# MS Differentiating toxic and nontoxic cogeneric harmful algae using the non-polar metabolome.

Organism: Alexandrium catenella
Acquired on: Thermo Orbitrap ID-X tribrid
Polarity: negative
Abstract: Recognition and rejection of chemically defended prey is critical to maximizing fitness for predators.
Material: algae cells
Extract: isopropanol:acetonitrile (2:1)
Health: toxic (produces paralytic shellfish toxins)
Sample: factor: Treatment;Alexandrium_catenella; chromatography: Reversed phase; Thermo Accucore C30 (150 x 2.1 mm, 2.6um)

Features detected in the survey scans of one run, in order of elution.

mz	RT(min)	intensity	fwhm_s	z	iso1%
568.839	11.18	1.4e5	51	-	-
238.932	11.19	1.1e5	107	-	-
643.059	11.21	8.9e4	94	-	-
629.043	11.24	8.4e4	52	-	-
772.802	11.37	1.6e5	74	-	-
597.079	11.37	8.3e4	74	-	-
444.891	11.38	1.2e5	93	-	-
609.098	11.39	1.1e5	71	-	-
374.906	11.40	2.0e5	106	-	-
581.526	11.40	8.6e4	98	-	-
645.056	11.41	9.2e4	102	-	-
659.071	11.42	9.8e4	74	-	-
432.865	11.47	8.5e4	94	-	-
512.879	11.48	1.3e5	71	-	-
646.856	11.50	3.6e5	92	-	-
306.919	11.56	1.8e5	98	-	-
673.087	11.57	8.3e4	23	-	-
648.853	11.60	1.5e5	39	-	-
1765.951	11.60	1.3e5	26	-	-
784.828	11.60	9.4e4	41	-	-
706.812	11.61	1.0e5	84	-	-
580.865	11.65	1.4e5	74	-	-
782.831	11.66	3.2e5	71	-	-
908.778	11.66	8.9e4	63	-	-
714.844	11.67	3.8e5	77	-	-
1122.769	11.68	8.5e4	6	-	-
850.819	11.69	2.4e5	68	1	21
685.864	11.69	9.6e4	8	-	-
986.794	11.70	1.4e5	12	-	-
923.821	11.70	1.2e5	4	-	-
918.806	11.71	1.8e5	58	1	28
719.858	11.71	1.3e5	6	-	-
740.846	11.71	9.6e4	13	-	-
286.993	11.71	8.9e4	4	-	-
501.000	11.71	8.5e4	9	-	-
423.007	11.72	1.6e5	7	-	-
405.017	11.72	1.5e5	9	-	-
218.989	11.72	1.1e5	63	-	-
465.018	11.72	1.0e5	6	-	-
403.001	11.72	9.3e4	18	-	-
